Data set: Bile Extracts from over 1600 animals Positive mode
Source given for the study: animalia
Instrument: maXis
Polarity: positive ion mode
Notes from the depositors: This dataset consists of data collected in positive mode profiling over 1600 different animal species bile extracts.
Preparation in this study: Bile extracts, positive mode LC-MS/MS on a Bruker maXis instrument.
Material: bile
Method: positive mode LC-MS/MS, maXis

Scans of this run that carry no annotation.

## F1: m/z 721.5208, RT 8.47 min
(184.0705,1)
(721.5211,100)

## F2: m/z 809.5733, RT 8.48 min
(184.0700,1)
(809.5747,100)

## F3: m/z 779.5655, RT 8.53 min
(146.9809,2)
(158.9608,2)
(174.9471,1)
(184.0736,4)
(200.9521,4)
(226.9512,3)
(721.5218,2)
(777.4992,2)
(777.5527,2)
(779.5631,100)

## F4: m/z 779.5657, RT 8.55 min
(146.9799,1)
(158.9615,1)
(184.0689,3)
(200.9505,2)
(226.9475,1)
(242.9352,1)
(442.2924,1)
(777.5297,1)
(777.5663,1)
(779.5652,100)

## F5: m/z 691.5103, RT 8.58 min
(158.9556,1)
(184.0714,7)
(199.0927,1)
(200.9461,1)
(216.9208,1)
(226.9493,2)
(689.4350,2)
(689.4991,1)
(689.9344,1)
(691.5110,100)

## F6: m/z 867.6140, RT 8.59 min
(133.0854,1)
(146.9774,1)
(158.9651,2)
(200.9543,5)
(226.9462,3)
(227.9552,1)
(284.9846,1)
(310.9167,1)
(501.3817,1)
(867.6188,100)

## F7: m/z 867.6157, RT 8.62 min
(158.9613,2)
(174.9530,2)
(184.0723,2)
(200.9331,2)
(200.9524,3)
(226.9269,1)
(226.9529,2)
(388.8502,1)
(394.8917,2)
(867.6201,100)

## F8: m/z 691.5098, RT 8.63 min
(184.0725,2)
(216.9176,1)
(226.9511,1)
(689.4221,1)
(691.5101,100)

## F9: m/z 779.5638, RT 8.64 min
(184.0702,1)
(200.9519,1)
(216.9206,1)
(226.9507,1)
(779.5623,100)

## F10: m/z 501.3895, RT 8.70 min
(158.9625,44)
(184.8862,28)
(185.8816,5)
(226.9520,24)
(252.8766,10)
(359.2195,4)
(501.3885,100)

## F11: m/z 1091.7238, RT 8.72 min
(158.9632,9)
(200.9527,10)
(216.9267,5)
(226.9467,35)
(305.9168,4)
(336.9236,4)
(362.9255,4)
(478.8551,4)
(752.7347,5)
(1091.7250,100)

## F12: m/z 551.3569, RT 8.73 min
(134.9984,4)
(158.9098,3)
(175.0287,3)
(184.8707,4)
(199.0860,6)
(201.0694,4)
(218.9175,7)
(226.9083,4)
(549.2747,4)
(551.3560,100)

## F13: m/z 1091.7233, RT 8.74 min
(134.9990,7)
(158.9568,7)
(200.9506,4)
(216.9190,11)
(226.9466,42)
(336.9279,6)
(514.9052,5)
(546.8229,5)
(915.9460,5)
(1091.7218,100)

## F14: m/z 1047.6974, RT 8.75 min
(200.9525,6)
(226.9115,4)
(226.9516,12)
(243.9369,4)
(270.9745,4)
(294.9247,4)
(336.9301,4)
(504.8504,4)
(572.8461,3)
(1047.6920,100)

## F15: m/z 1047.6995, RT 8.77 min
(158.9577,4)
(200.9492,6)
(216.9212,5)
(226.9500,15)
(310.9368,4)
(336.9268,4)
(446.8991,3)
(472.9044,3)
(608.8669,3)
(1047.6991,100)

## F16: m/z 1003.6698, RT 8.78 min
(158.9588,4)
(200.9477,4)
(226.9509,11)
(242.9427,2)
(362.9263,2)
(388.8341,2)
(404.8972,2)
(524.8294,3)
(999.6922,2)
(1003.6741,100)

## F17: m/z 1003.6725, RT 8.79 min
(158.9630,2)
(200.9490,4)
(226.9487,12)
(311.0142,1)
(362.9323,2)
(396.9361,1)
(404.9113,2)
(462.8793,2)
(560.2831,1)
(1003.6697,100)

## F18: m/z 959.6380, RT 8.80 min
(158.9640,5)
(200.9510,2)
(226.9492,6)
(270.9809,1)
(320.8625,1)
(362.8999,1)
(362.9282,1)
(420.8882,2)
(560.2537,2)
(959.6493,100)

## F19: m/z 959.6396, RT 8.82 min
(158.9611,3)
(176.0557,1)
(200.9312,1)
(200.9540,1)
(218.9268,1)
(226.9495,6)
(274.8714,1)
(420.8917,2)
(560.2375,1)
(959.6395,100)

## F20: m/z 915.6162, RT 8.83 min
(158.9565,2)
(200.9482,3)
(216.9238,2)
(226.9500,5)
(368.8840,2)
(469.2851,2)
(469.3641,12)
(470.3181,2)
(470.3654,3)
(915.6193,100)

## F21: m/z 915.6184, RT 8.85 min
(158.9600,1)
(200.9497,6)
(216.9190,2)
(226.9469,3)
(336.9209,2)
(368.8807,1)
(469.3534,9)
(470.3198,2)
(470.3605,4)
(915.6152,100)

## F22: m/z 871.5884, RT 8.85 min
(158.9624,2)
(200.9509,9)
(226.9503,14)
(270.9753,3)
(326.9077,2)
(336.9226,2)
(362.9301,3)
(378.9194,2)
(394.8840,2)
(871.5916,100)

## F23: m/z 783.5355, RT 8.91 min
(146.9786,4)
(174.9408,4)
(184.0684,9)
(216.9211,6)
(226.9422,4)
(226.9596,6)
(242.9406,3)
(779.5652,6)
(781.5566,3)
(783.5391,100)

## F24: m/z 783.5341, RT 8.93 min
(174.9436,2)
(184.0710,9)
(200.9462,4)
(216.9173,3)
(226.9518,4)
(310.9259,3)
(378.9188,3)
(780.5491,2)
(781.1906,11)
(783.5370,100)

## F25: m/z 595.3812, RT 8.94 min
(135.0012,8)
(158.9544,9)
(200.9497,23)
(216.9240,11)
(226.9547,14)
(252.8795,9)
(283.2573,13)
(311.3004,10)
(312.3255,23)
(595.3766,100)

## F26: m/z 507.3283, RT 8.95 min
(158.9570,5)
(176.0658,4)
(184.8641,5)
(184.8911,11)
(200.9490,4)
(242.8486,5)
(243.1095,7)
(252.2680,5)
(264.2620,8)
(507.3269,100)

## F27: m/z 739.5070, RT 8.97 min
(158.9533,3)
(192.9166,1)
(200.9511,6)
(216.9147,3)
(226.9423,3)
(270.9798,2)
(336.9128,1)
(736.5414,3)
(737.5427,1)
(739.5105,100)

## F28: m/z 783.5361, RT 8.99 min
(158.9617,7)
(184.0672,10)
(200.9475,9)
(216.9225,7)
(226.9525,11)
(248.8851,3)
(310.9278,5)
(781.0963,6)
(781.1902,22)
(783.5385,100)

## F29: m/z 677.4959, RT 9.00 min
(134.9946,8)
(158.9614,7)
(184.0731,4)
(200.9518,100)
(226.9528,10)
(270.9732,5)
(336.9282,19)
(675.4113,4)
(675.5214,7)
(677.4960,69)

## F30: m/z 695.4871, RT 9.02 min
(134.9934,3)
(158.9622,13)
(200.9482,5)
(216.9225,9)
(218.9156,6)
(226.9510,22)
(352.8943,3)
(692.5264,7)
(693.5176,2)
(695.4864,100)

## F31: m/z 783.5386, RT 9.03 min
(184.0739,32)
(200.9518,26)
(216.9213,24)
(226.9572,22)
(242.9335,18)
(310.9236,18)
(378.9109,22)
(780.5680,13)
(781.1913,23)
(783.5295,100)

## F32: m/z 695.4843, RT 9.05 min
(135.0000,4)
(158.9616,17)
(200.9518,15)
(216.9176,13)
(218.9176,9)
(226.9525,33)
(420.8810,5)
(692.4893,5)
(692.5197,5)
(695.4849,100)

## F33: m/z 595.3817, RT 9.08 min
(158.9620,9)
(184.8903,12)
(185.8754,5)
(200.9523,13)
(216.9160,9)
(226.9515,14)
(283.2606,12)
(311.2967,6)
(312.3286,19)
(595.3807,100)

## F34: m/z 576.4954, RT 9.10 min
(134.9972,10)
(158.9617,9)
(200.9473,9)
(218.9197,9)
(226.9257,6)
(226.9550,7)
(573.5771,6)
(574.3807,6)
(574.5931,9)
(576.4957,100)

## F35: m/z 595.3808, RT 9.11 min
(158.9630,17)
(184.8885,19)
(190.9211,14)
(200.9532,19)
(226.9552,15)
(252.8786,11)
(311.3042,9)
(312.3192,8)
(341.3599,8)
(595.3763,100)

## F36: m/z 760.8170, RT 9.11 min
(158.9571,29)
(184.0699,40)
(200.9533,24)
(216.9188,53)
(218.9252,10)
(226.9491,100)
(352.8927,19)
(354.8938,11)
(420.8924,12)
(430.9114,14)

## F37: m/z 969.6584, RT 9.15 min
(158.9417,8)
(200.9502,15)
(216.9216,12)
(226.9504,55)
(294.9406,11)
(336.9152,10)
(362.9038,8)
(394.8757,14)
(472.9038,10)
(969.6630,100)

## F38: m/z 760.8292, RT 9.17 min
(158.9648,18)
(184.0711,9)
(200.9499,38)
(216.9168,39)
(218.9215,23)
(226.9476,100)
(352.8591,8)
(352.8985,11)
(362.9257,14)
(420.8961,8)

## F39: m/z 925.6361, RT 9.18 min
(158.9599,6)
(174.9484,4)
(226.9503,17)
(310.9260,3)
(362.9269,6)
(378.9127,7)
(394.8795,4)
(430.9156,4)
(583.8860,4)
(925.6365,100)

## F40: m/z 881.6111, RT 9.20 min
(158.9619,2)
(200.9528,4)
(226.9463,4)
(249.8902,1)
(269.9879,2)
(270.9746,2)
(294.9403,2)
(336.9191,3)
(472.8851,2)
(881.6108,100)

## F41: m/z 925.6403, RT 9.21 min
(158.9604,47)
(226.9505,100)
(466.2127,49)
(518.9515,36)
(922.0091,40)

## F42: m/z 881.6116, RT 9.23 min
(200.9497,4)
(216.9210,3)
(226.9441,3)
(258.0100,2)
(315.1473,2)
(336.9218,3)
(404.8881,2)
(404.9065,3)
(410.8595,2)
(881.6166,100)

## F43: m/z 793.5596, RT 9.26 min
(120.9587,1)
(158.9588,2)
(200.9457,1)
(216.9238,5)
(226.9513,6)
(258.9081,1)
(294.9434,1)
(362.9216,1)
(527.4429,1)
(793.5601,100)

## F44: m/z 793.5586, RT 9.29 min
(135.0017,1)
(158.9630,2)
(200.9475,3)
(216.9235,3)
(226.9466,5)
(232.8972,1)
(320.8576,1)
(437.1662,1)
(727.4509,1)
(793.5583,100)

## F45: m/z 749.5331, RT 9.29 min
(135.0027,2)
(200.9555,3)
(206.8920,2)
(216.9164,6)
(226.9509,9)
(378.8806,1)
(420.8813,2)
(683.4228,2)
(747.4318,2)
(749.5287,100)

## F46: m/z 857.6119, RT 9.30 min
(158.9635,4)
(200.9544,4)
(216.9194,6)
(226.9460,13)
(310.9253,7)
(336.9240,4)
(352.8997,4)
(378.9044,6)
(855.2119,25)
(857.6112,100)

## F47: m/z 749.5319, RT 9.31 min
(134.9911,1)
(158.9640,2)
(164.9222,1)
(200.9545,2)
(216.9194,5)
(226.9522,5)
(270.9670,1)
(284.0089,1)
(420.8778,1)
(749.5326,100)

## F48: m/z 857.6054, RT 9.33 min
(158.9560,6)
(200.9462,5)
(226.9483,14)
(310.9311,7)
(378.9153,5)
(855.0378,5)
(855.2047,100)
(856.0217,4)
(856.0705,12)
(857.6074,69)

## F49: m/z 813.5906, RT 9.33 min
(162.0516,3)
(200.9520,20)
(216.9185,3)
(226.9490,7)
(270.9709,5)
(299.0663,3)
(336.9239,7)
(355.0667,5)
(811.6096,4)
(813.5851,100)

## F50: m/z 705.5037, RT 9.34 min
(158.9608,7)
(184.0710,2)
(200.9510,8)
(216.9182,1)
(226.9504,13)
(227.9542,2)
(362.9258,1)
(639.4070,1)
(703.4885,2)
(705.5054,100)

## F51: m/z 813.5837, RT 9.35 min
(200.9494,22)
(208.8868,3)
(216.9221,6)
(218.9232,5)
(226.9489,9)
(270.9795,5)
(336.9195,5)
(404.9124,5)
(809.5743,3)
(813.5854,100)

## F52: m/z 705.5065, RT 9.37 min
(158.9632,7)
(164.9221,1)
(184.0667,2)
(200.9498,5)
(216.9240,2)
(226.9484,12)
(227.9621,1)
(316.8535,1)
(579.3644,1)
(705.5034,100)

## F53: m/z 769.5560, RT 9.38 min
(158.9648,8)
(200.9456,2)
(216.9270,2)
(226.9474,34)
(227.9487,2)
(270.9749,2)
(362.9264,5)
(560.4908,3)
(561.4939,2)
(769.5592,100)

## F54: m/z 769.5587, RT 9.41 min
(158.9585,10)
(200.9370,3)
(216.9247,4)
(226.9496,48)
(362.9219,7)
(430.9149,6)
(561.5037,4)
(765.5315,3)
(766.5607,5)
(769.5590,100)

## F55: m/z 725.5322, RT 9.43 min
(158.9626,4)
(200.9502,5)
(216.9198,5)
(218.9238,3)
(226.9362,5)
(542.5051,4)
(586.5170,4)
(587.5237,4)
(686.4406,3)
(725.5310,100)

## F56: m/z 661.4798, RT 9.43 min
(158.9232,6)
(158.9611,12)
(200.9568,5)
(206.8838,4)
(218.9132,6)
(226.9492,17)
(252.8743,11)
(256.9725,5)
(535.3387,6)
(661.4783,100)

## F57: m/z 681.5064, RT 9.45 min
(135.0011,2)
(158.9633,4)
(175.0346,2)
(200.9512,4)
(216.9195,7)
(225.0647,2)
(226.9484,6)
(270.9849,2)
(679.4672,2)
(681.5062,100)

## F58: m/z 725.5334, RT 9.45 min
(200.9478,9)
(216.9216,7)
(226.9530,12)
(336.9316,5)
(542.4982,4)
(586.5026,10)
(587.5234,5)
(685.4332,6)
(686.4338,5)
(725.5391,100)

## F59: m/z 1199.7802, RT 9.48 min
(162.0486,1)
(219.1737,1)
(226.9469,4)
(252.2025,1)
(420.8439,1)
(464.8748,1)
(584.9086,1)
(1197.4863,2)
(1197.7512,10)
(1199.7767,100)

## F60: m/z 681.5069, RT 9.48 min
(200.9418,2)
(216.9210,2)
(218.9118,1)
(226.9511,2)
(272.9755,2)
(340.9640,1)
(678.4672,2)
(679.4819,2)
(681.5048,100)

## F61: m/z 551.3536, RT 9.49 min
(111.0092,4)
(218.9130,5)
(298.3405,5)
(313.1687,4)
(551.3525,100)

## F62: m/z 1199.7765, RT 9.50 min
(216.9186,1)
(226.9526,2)
(362.9320,2)
(430.9146,1)
(530.8795,1)
(683.4645,1)
(922.5773,1)
(1197.6742,1)
(1197.7634,4)
(1199.7781,100)

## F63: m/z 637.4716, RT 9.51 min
(158.9592,16)
(159.9643,5)
(200.9554,10)
(226.9484,50)
(283.2603,20)
(311.2937,11)
(312.2969,6)
(511.3352,5)
(634.4830,7)
(637.4789,100)

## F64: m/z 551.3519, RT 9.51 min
(199.1028,4)
(216.9099,4)
(551.3545,100)

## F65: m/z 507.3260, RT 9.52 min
(158.9308,4)
(175.0261,5)
(300.9890,4)
(421.2194,6)
(505.2923,4)
(507.3275,100)

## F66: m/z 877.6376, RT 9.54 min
(158.9589,11)
(200.9449,9)
(226.9516,13)
(268.9199,4)
(294.9353,4)
(336.9235,4)
(352.8976,3)
(404.8271,4)
(404.9091,4)
(877.6353,100)

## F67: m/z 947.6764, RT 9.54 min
(158.9620,18)
(200.9504,20)
(216.9194,8)
(226.9506,22)
(268.9434,5)
(270.9768,4)
(336.9204,16)
(404.9212,8)
(472.9055,5)
(947.6833,100)

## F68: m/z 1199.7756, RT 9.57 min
(158.9594,9)
(218.9165,7)
(226.9472,44)
(260.9240,7)
(362.9104,10)
(420.8822,15)
(564.1873,10)
(657.7811,7)
(1197.7509,28)
(1199.7715,100)

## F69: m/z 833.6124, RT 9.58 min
(158.9593,13)
(200.9495,8)
(216.9147,4)
(218.9178,6)
(226.8985,4)
(226.9483,32)
(270.9730,4)
(355.0762,3)
(422.8876,5)
(833.6118,100)

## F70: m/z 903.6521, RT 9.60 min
(158.9584,9)
(200.9496,8)
(216.9239,8)
(226.9499,56)
(336.9246,6)
(362.9314,25)
(430.9142,14)
(498.8985,6)
(566.8917,5)
(903.6517,100)

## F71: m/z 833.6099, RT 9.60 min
(158.9621,17)
(200.9492,9)
(216.9209,9)
(218.9221,7)
(226.9153,10)
(226.9511,39)
(270.9789,8)
(336.9335,5)
(394.8820,5)
(833.6096,100)

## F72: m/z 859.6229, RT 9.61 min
(158.9637,5)
(200.9459,6)
(216.9189,6)
(226.9498,14)
(270.9648,2)
(336.9231,2)
(352.8906,5)
(520.4355,2)
(614.8380,2)
(859.6230,100)

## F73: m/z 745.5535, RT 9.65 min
(134.9956,4)
(158.9458,4)
(200.9488,28)
(216.9180,3)
(226.9459,7)
(268.9384,2)
(270.9771,3)
(336.9191,9)
(404.9155,3)
(745.5544,100)

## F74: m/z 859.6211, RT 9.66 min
(158.9575,14)
(200.9468,12)
(216.9167,15)
(218.9151,6)
(226.9500,30)
(243.9369,6)
(294.9276,6)
(352.8900,7)
(362.9317,4)
(859.6232,100)

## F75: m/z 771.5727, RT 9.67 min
(158.9608,8)
(200.9524,2)
(216.9185,2)
(226.9484,47)
(227.9445,2)
(294.9287,2)
(336.9265,2)
(362.9262,7)
(430.9101,4)
(771.5729,100)

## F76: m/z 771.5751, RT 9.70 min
(158.9598,6)
(200.9528,2)
(226.9488,30)
(227.9572,1)
(294.9388,4)
(298.0305,1)
(362.9277,5)
(430.9066,2)
(769.5331,1)
(771.5741,100)

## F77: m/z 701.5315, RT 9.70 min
(158.9614,13)
(184.0741,6)
(200.9518,3)
(226.9498,46)
(227.9520,1)
(294.9330,4)
(362.9265,4)
(430.9156,2)
(482.3539,1)
(701.5287,100)

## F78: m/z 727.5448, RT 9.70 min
(158.9606,3)
(200.9547,2)
(216.9178,4)
(226.9483,6)
(294.9362,2)
(542.4937,4)
(685.3931,2)
(685.4358,3)
(686.4644,2)
(727.5448,100)

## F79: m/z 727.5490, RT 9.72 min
(158.9605,3)
(200.9518,2)
(216.9231,3)
(226.9468,4)
(542.4923,1)
(685.4338,2)
(686.4453,2)
(725.4736,1)
(725.5487,1)
(727.5471,100)

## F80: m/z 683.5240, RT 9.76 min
(158.9628,3)
(200.9488,3)
(216.9200,7)
(218.9221,2)
(226.9471,8)
(270.9805,1)
(352.9012,2)
(557.3907,2)
(681.5283,1)
(683.5225,100)

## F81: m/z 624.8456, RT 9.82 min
(158.9596,37)
(200.9412,10)
(216.9203,53)
(218.9153,10)
(226.9460,66)
(311.2898,12)
(477.9868,11)
(540.0001,19)
(622.0279,100)
(623.0345,25)

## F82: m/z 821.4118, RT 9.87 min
(134.9982,2)
(158.9647,3)
(200.9482,8)
(216.9238,9)
(226.9495,21)
(243.9479,4)
(685.4355,100)
(686.4382,43)
(687.3776,6)
(687.4434,14)

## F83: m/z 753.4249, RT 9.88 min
(158.9556,10)
(216.9196,18)
(218.9219,7)
(226.9491,24)
(270.9749,8)
(685.3243,16)
(685.4364,100)
(686.3505,11)
(686.4326,60)
(687.4397,19)

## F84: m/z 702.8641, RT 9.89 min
(158.9600,24)
(162.0454,2)
(181.0797,2)
(184.0736,11)
(226.9498,100)
(227.9490,2)
(294.8501,2)
(294.9397,6)
(362.9288,6)
(430.9131,2)

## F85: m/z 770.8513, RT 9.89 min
(158.9556,16)
(200.9537,5)
(216.9212,4)
(226.9482,100)
(227.9519,3)
(270.9706,3)
(294.9321,4)
(362.9235,15)
(430.8885,3)
(430.9154,6)

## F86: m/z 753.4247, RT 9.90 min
(134.9993,10)
(176.0379,9)
(216.9243,29)
(218.9187,18)
(226.9505,37)
(344.8723,9)
(683.4426,9)
(685.4296,100)
(686.4328,61)
(687.4380,16)

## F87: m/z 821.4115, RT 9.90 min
(158.9589,19)
(216.9222,16)
(226.9515,30)
(270.9743,8)
(344.8749,6)
(420.8831,10)
(685.4351,100)
(686.3351,7)
(686.4428,46)
(687.4444,12)

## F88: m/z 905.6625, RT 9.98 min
(158.9592,23)
(200.9494,6)
(226.9498,100)
(270.9663,6)
(294.9359,20)
(336.9274,6)
(362.9225,29)
(430.9134,19)
(498.9037,9)
(905.6729,79)

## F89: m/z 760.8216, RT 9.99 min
(158.9622,30)
(200.9516,26)
(216.9235,45)
(218.9167,19)
(226.9489,100)
(294.9410,10)
(352.9044,19)
(354.8989,12)
(362.9248,9)
(420.8905,10)

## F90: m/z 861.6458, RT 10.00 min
(158.9607,12)
(198.1265,5)
(200.9530,7)
(216.9183,10)
(226.9484,46)
(270.9864,3)
(336.9167,3)
(362.9275,7)
(588.5475,3)
(861.6432,100)

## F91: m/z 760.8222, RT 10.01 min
(158.9569,16)
(200.9505,26)
(216.9190,27)
(218.9189,10)
(226.9495,100)
(352.8958,23)
(354.8922,6)
(362.9276,6)
(420.8811,12)
(422.8633,7)

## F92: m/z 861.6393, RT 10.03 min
(158.9579,20)
(200.9529,8)
(216.9212,16)
(226.9502,53)
(294.9433,6)
(362.9032,4)
(420.8951,4)
(430.9170,4)
(859.5399,8)
(861.6398,100)

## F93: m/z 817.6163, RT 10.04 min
(158.9597,7)
(200.9559,5)
(216.9203,10)
(226.9494,17)
(270.9748,12)
(336.9296,5)
(420.8838,4)
(430.9190,4)
(815.5142,6)
(817.6153,100)

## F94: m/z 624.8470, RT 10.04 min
(158.9614,28)
(216.9207,25)
(218.9160,11)
(226.8737,7)
(226.9519,58)
(340.3557,16)
(477.9610,8)
(540.0081,12)
(622.0247,100)
(623.0308,20)

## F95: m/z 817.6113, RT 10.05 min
(134.9995,4)
(158.9619,5)
(200.9460,4)
(216.9234,4)
(218.9162,3)
(226.9510,19)
(270.9324,3)
(270.9756,8)
(815.5226,6)
(817.6172,100)

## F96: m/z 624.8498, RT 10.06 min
(134.9904,7)
(158.9596,37)
(200.9442,8)
(216.9192,53)
(218.9098,10)
(226.9513,57)
(340.3538,11)
(540.0059,20)
(622.0300,100)
(623.0347,17)

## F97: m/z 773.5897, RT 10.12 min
(158.9612,11)
(200.9502,4)
(216.9215,2)
(226.9503,47)
(294.9402,6)
(362.9246,10)
(363.9271,3)
(430.9049,4)
(771.4893,9)
(773.5937,100)

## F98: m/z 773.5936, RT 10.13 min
(158.9606,20)
(200.9502,7)
(216.9232,5)
(226.9490,74)
(227.9554,5)
(294.9330,4)
(362.9342,12)
(430.8945,5)
(771.4915,11)
(773.5936,100)

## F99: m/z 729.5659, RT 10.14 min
(158.9648,3)
(216.9209,3)
(226.9471,9)
(658.5803,3)
(685.4376,17)
(686.4391,9)
(687.4484,3)
(727.3682,3)
(727.4645,16)
(729.5671,100)

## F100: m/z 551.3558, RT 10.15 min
(158.0104,3)
(161.0078,3)
(175.0334,3)
(215.0890,3)
(217.9734,3)
(298.3482,7)
(299.3526,4)
(551.3563,100)
